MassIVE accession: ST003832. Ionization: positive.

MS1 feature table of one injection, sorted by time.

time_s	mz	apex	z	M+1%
92	760.511	2.3e5	-	-
92	678.505	2.2e5	1	50
92	742.573	2.0e5	1	48
92	87.063	1.8e5	-	-
92	760.655	1.7e5	-	-
92	82.955	1.6e5	-	-
92	88.289	1.6e5	-	-
92	84.618	1.6e5	-	-
92	85.398	1.5e5	-	-
92	828.552	1.5e5	-	-
92	84.731	1.4e5	-	-
92	740.556	1.3e5	-	-
92	92.956	1.3e5	-	-
92	92.732	1.2e5	-	-
92	371.101	1.1e5	-	-
92	88.624	1.0e5	-	-
92	888.645	8.6e4	-	-
92	738.507	8.4e4	-	-
92	92.620	8.3e4	-	-
92	85.842	8.1e4	-	-
92	732.486	8.1e4	-	-
92	818.568	7.9e4	-	-
92	93.068	6.8e4	-	-
92	89.729	6.1e4	-	-
92	81.617	6.1e4	-	-
92	190.145	5.9e4	-	-
92	84.395	5.8e4	-	-
92	87.846	5.8e4	-	-
94	822.635	4.6e5	1	54
94	700.571	4.4e5	-	-
94	798.597	3.6e5	1	56
94	380.330	3.5e5	-	-
94	399.250	3.4e5	-	-
94	81.505	3.0e5	-	-
94	740.522	2.8e5	1	51
94	87.175	2.4e5	-	-
94	125.000	2.4e5	-	-
94	78.174	2.3e5	-	-
94	720.550	2.3e5	-	-
94	749.620	2.0e5	-	-
